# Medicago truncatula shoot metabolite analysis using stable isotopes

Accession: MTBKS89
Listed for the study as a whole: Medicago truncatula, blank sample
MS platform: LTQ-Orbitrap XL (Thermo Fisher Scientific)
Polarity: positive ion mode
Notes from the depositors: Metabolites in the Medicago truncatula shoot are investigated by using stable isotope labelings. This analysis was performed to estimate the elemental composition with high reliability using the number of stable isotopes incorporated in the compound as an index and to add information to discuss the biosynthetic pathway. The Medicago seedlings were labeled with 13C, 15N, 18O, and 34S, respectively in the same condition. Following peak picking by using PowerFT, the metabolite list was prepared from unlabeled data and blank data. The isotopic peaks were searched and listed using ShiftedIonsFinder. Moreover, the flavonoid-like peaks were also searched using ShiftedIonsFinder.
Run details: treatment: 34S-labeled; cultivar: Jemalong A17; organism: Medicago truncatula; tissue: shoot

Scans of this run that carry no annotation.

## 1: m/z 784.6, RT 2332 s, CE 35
766.4 (30)
761.0 (8)
752.4 (14)
726.6 (24)
725.3 (22)
724.6 (20)
723.0 (9)
720.3 (8)
702.7 (8)
700.4 (9)
643.4 (100)
601.6 (15)
593.6 (14)
522.2 (10)
504.7 (16)
502.5 (15)
470.4 (10)
386.2 (14)

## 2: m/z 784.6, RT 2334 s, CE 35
766.3 (29)
748.5 (12)
741.2 (12)
739.5 (17)
725.6 (26)
724.7 (72)
720.0 (12)
713.0 (11)
710.6 (14)
643.4 (100)
642.6 (19)
601.5 (11)
578.7 (11)
522.4 (27)
520.8 (10)
504.3 (21)
502.4 (26)
489.9 (10)

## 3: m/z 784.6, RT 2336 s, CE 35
766.5 (32)
757.2 (12)
726.5 (16)
723.3 (12)
699.4 (25)
686.6 (15)
643.6 (100)
642.7 (33)
641.9 (17)
601.3 (19)
599.7 (15)
575.6 (11)
520.4 (11)
504.6 (18)
502.3 (25)
387.5 (25)
352.4 (19)
254.3 (19)

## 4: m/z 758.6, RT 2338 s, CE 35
741.4 (20)
727.8 (18)
701.4 (22)
630.6 (24)
619.6 (39)
618.6 (100)
617.5 (37)
616.4 (54)
576.6 (25)
572.3 (18)
555.7 (23)
504.5 (23)
503.6 (80)
497.3 (44)
496.3 (25)
478.5 (23)
367.4 (18)
266.8 (26)

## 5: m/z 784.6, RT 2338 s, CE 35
748.5 (16)
733.7 (12)
728.2 (22)
725.4 (67)
724.4 (19)
686.2 (14)
643.5 (100)
642.5 (87)
628.9 (18)
601.7 (17)
579.5 (13)
546.1 (21)
540.4 (24)
522.4 (16)
502.8 (35)
472.6 (19)
454.2 (15)
317.3 (15)

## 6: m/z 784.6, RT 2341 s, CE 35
766.6 (18)
761.8 (16)
758.3 (9)
740.6 (9)
739.5 (18)
725.5 (18)
724.6 (26)
643.5 (100)
642.4 (17)
601.3 (11)
598.9 (11)
590.2 (9)
520.4 (9)
514.5 (9)
504.5 (17)
500.3 (16)
387.5 (8)
385.3 (10)

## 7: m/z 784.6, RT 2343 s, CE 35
771.7 (22)
766.5 (25)
763.5 (16)
748.9 (13)
740.6 (24)
725.6 (12)
724.7 (51)
686.7 (13)
643.6 (100)
642.6 (20)
641.5 (15)
601.4 (14)
520.5 (13)
504.5 (11)
502.4 (13)
461.7 (10)
385.3 (17)
246.7 (10)

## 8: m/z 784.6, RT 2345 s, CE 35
767.4 (23)
766.4 (27)
741.2 (36)
739.3 (13)
725.6 (36)
724.4 (34)
703.2 (17)
643.4 (100)
642.7 (25)
641.6 (25)
601.5 (18)
598.8 (20)
522.6 (19)
500.5 (11)
462.5 (15)
455.5 (10)
392.6 (12)
311.3 (13)

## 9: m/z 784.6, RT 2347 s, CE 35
767.6 (38)
766.7 (27)
748.7 (33)
741.4 (70)
739.9 (30)
738.3 (36)
725.5 (69)
724.6 (79)
643.5 (100)
642.3 (84)
601.4 (30)
538.4 (24)
520.5 (31)
504.0 (26)
502.6 (18)
478.7 (21)
449.2 (20)
359.3 (21)

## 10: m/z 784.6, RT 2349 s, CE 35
766.4 (100)
748.7 (16)
741.7 (18)
726.4 (24)
725.5 (89)
724.3 (18)
693.4 (17)
643.6 (84)
642.7 (84)
641.3 (48)
605.5 (26)
522.5 (28)
510.1 (20)
504.5 (28)
501.9 (28)
387.4 (27)
386.3 (24)
313.5 (21)

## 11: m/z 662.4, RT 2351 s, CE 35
521.5 (100)
241.3 (9)

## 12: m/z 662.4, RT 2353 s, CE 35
521.5 (100)
241.3 (8)

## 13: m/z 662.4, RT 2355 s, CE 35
521.5 (100)
241.3 (9)

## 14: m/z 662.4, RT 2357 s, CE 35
521.4 (100)
241.3 (8)

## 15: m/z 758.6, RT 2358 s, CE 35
741.7 (49)
714.6 (21)
662.3 (20)
653.2 (26)
644.5 (25)
619.6 (66)
618.6 (83)
617.1 (30)
616.3 (24)
577.3 (19)
521.3 (31)
504.4 (21)
503.5 (100)
497.4 (34)
496.4 (41)
479.5 (51)
424.5 (20)
283.1 (19)

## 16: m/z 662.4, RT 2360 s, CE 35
521.4 (100)
241.3 (9)

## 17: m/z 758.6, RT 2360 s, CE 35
742.4 (51)
741.6 (83)
714.3 (43)
700.7 (30)
655.1 (30)
619.4 (71)
618.6 (100)
617.6 (67)
616.4 (44)
602.6 (30)
521.7 (30)
504.5 (74)
503.6 (70)
502.7 (31)
497.7 (57)
496.6 (66)
479.5 (58)
478.5 (92)

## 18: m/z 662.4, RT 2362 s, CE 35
521.5 (100)
241.3 (9)

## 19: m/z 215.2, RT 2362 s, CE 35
116.0 (44)
88.0 (2)
74.0 (100)

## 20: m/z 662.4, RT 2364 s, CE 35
521.4 (100)
241.3 (8)

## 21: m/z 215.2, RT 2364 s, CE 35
198.1 (2)
197.2 (3)
116.1 (45)
87.9 (3)
74.0 (100)

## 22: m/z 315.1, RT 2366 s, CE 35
287.2 (100)
259.2 (24)
163.1 (3)

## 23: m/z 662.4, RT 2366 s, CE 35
521.4 (100)
241.3 (9)

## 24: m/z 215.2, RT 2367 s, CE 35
198.2 (4)
197.1 (5)
187.3 (3)
173.2 (2)
159.1 (5)
116.1 (45)
88.0 (2)
74.0 (100)

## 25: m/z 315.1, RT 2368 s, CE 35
287.2 (100)
259.2 (23)
163.1 (3)

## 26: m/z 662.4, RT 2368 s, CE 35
521.5 (100)
241.2 (8)

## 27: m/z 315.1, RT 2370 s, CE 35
287.1 (100)
259.2 (23)
163.1 (3)

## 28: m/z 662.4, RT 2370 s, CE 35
521.4 (100)
241.3 (8)

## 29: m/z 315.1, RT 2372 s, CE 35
287.2 (100)
259.2 (23)
163.1 (3)

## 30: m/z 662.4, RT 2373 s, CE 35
521.5 (100)
241.2 (9)

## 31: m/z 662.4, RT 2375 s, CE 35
521.5 (100)
241.3 (8)

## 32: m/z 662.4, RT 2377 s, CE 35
521.5 (100)
241.4 (8)

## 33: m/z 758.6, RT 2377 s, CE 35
742.4 (25)
717.5 (29)
714.6 (19)
699.4 (20)
662.5 (21)
648.7 (20)
645.4 (18)
619.4 (38)
618.6 (100)
617.6 (74)
616.7 (94)
575.5 (24)
504.4 (51)
503.4 (49)
497.5 (41)
496.5 (55)
479.3 (28)
350.2 (18)

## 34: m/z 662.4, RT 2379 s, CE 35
521.5 (100)
241.3 (9)

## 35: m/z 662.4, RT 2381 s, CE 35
521.4 (100)
241.3 (8)

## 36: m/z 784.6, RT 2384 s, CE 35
767.5 (16)
766.5 (93)
753.7 (20)
741.5 (22)
738.6 (14)
725.5 (23)
724.6 (31)
643.7 (100)
642.6 (36)
615.5 (15)
601.4 (18)
522.5 (34)
520.4 (19)
506.6 (17)
504.6 (27)
502.3 (55)
461.4 (18)
387.3 (17)

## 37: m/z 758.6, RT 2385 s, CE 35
742.8 (15)
741.3 (15)
728.3 (15)
719.1 (12)
716.4 (10)
715.3 (20)
630.1 (10)
619.6 (27)
618.4 (100)
617.6 (21)
533.6 (13)
522.5 (10)
504.6 (22)
503.3 (51)
497.5 (40)
496.6 (39)
479.7 (13)
478.6 (29)

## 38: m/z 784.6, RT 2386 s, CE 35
766.5 (35)
741.6 (100)
736.3 (13)
725.4 (25)
724.5 (47)
643.4 (93)
642.1 (31)
616.4 (18)
600.8 (19)
522.4 (15)
520.6 (13)
504.5 (15)
502.4 (20)
485.3 (16)
461.5 (14)
431.3 (14)
387.4 (20)
386.4 (16)

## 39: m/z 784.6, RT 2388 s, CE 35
766.5 (84)
741.6 (100)
740.9 (23)
725.5 (79)
724.4 (50)
703.3 (23)
686.4 (21)
669.4 (19)
643.6 (73)
642.4 (67)
601.6 (29)
560.1 (18)
522.3 (39)
504.7 (48)
502.6 (24)
484.2 (20)
480.5 (17)
472.8 (19)

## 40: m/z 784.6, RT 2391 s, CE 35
767.4 (18)
766.4 (22)
758.4 (20)
743.3 (16)
742.0 (22)
741.3 (39)
725.5 (44)
724.4 (55)
714.9 (25)
643.6 (100)
643.0 (39)
641.7 (24)
579.7 (16)
575.4 (18)
520.5 (17)
504.6 (17)
387.6 (29)
385.2 (15)

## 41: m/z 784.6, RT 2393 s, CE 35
766.5 (47)
741.5 (64)
725.4 (27)
724.5 (51)
723.9 (25)
716.3 (19)
706.8 (28)
686.5 (32)
643.5 (100)
642.7 (31)
622.4 (17)
575.2 (14)
502.1 (14)
488.5 (22)
472.4 (24)
461.4 (31)
387.2 (18)
366.9 (15)

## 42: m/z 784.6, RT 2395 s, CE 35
766.8 (18)
766.0 (55)
741.7 (21)
726.4 (22)
725.6 (55)
724.6 (33)
724.0 (44)
686.7 (28)
671.4 (18)
660.6 (22)
655.9 (46)
643.6 (100)
642.7 (35)
622.3 (17)
521.8 (28)
504.4 (39)
502.5 (42)
337.5 (15)

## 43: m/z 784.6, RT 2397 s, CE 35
776.1 (15)
766.5 (24)
741.7 (31)
725.4 (37)
724.2 (100)
656.8 (20)
643.8 (72)
643.2 (43)
642.4 (31)
630.4 (13)
625.3 (18)
617.4 (13)
604.2 (14)
601.0 (23)
504.7 (24)
504.1 (18)
502.6 (93)
387.6 (25)

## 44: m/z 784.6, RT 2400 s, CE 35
766.6 (16)
759.4 (11)
741.5 (20)
725.4 (11)
724.4 (76)
686.5 (10)
656.5 (23)
643.6 (100)
642.8 (34)
641.4 (9)
522.4 (13)
504.6 (32)
502.3 (17)
461.5 (20)
423.5 (11)
386.4 (11)
385.2 (13)
373.5 (10)

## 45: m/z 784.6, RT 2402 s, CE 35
766.4 (49)
746.6 (15)
741.7 (40)
738.4 (24)
725.7 (21)
724.9 (46)
723.9 (27)
687.0 (18)
643.5 (100)
642.0 (34)
625.8 (24)
621.7 (28)
601.8 (17)
522.6 (13)
504.6 (26)
474.7 (15)
467.7 (17)
387.3 (16)

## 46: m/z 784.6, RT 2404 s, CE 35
767.4 (19)
766.4 (25)
761.0 (23)
753.4 (21)
741.7 (45)
739.4 (19)
738.6 (13)
725.5 (41)
724.4 (85)
686.8 (18)
643.4 (100)
642.6 (28)
641.8 (44)
520.3 (38)
504.7 (16)
502.3 (17)
437.3 (10)
369.4 (10)

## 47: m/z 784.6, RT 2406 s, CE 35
767.5 (19)
766.4 (95)
762.3 (25)
755.5 (18)
741.5 (24)
740.6 (17)
738.3 (17)
725.6 (46)
724.6 (100)
723.3 (29)
722.5 (22)
655.1 (23)
643.6 (88)
642.9 (88)
641.6 (17)
601.0 (30)
522.6 (23)
504.6 (23)

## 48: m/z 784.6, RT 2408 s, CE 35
767.8 (19)
766.5 (56)
762.4 (16)
740.7 (31)
738.8 (14)
725.5 (42)
724.4 (100)
684.7 (15)
643.6 (87)
642.6 (56)
641.6 (18)
622.6 (22)
522.2 (18)
520.2 (18)
504.6 (28)
502.6 (30)
461.4 (17)
387.3 (29)

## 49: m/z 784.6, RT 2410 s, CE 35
766.5 (45)
741.5 (30)
738.2 (12)
725.6 (62)
724.7 (21)
710.6 (10)
699.2 (17)
686.8 (12)
643.7 (100)
642.8 (42)
614.1 (11)
521.6 (14)
520.5 (17)
504.6 (20)
502.3 (16)
447.7 (12)
387.5 (16)
386.5 (14)

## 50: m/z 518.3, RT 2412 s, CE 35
500.4 (67)
184.1 (100)

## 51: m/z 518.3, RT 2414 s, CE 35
500.4 (74)
184.1 (100)

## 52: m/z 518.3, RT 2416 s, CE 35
500.4 (64)
184.1 (100)

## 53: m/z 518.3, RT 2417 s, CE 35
501.4 (24)
500.4 (63)
185.1 (5)
184.1 (100)

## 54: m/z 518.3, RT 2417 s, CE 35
501.5 (15)
500.4 (55)
185.2 (3)
184.1 (100)

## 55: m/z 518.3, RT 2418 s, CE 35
501.5 (26)
500.4 (60)
185.2 (6)
184.1 (100)

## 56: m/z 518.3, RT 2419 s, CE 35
501.4 (13)
500.4 (60)
185.1 (4)
184.1 (100)

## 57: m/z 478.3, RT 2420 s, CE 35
460.2 (4)
350.4 (2)
337.3 (100)

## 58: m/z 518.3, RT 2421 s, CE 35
501.4 (12)
500.4 (60)
185.1 (5)
184.1 (100)

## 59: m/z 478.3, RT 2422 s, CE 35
460.3 (5)
337.4 (100)

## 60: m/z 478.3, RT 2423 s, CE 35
460.2 (4)
338.4 (11)
337.3 (100)
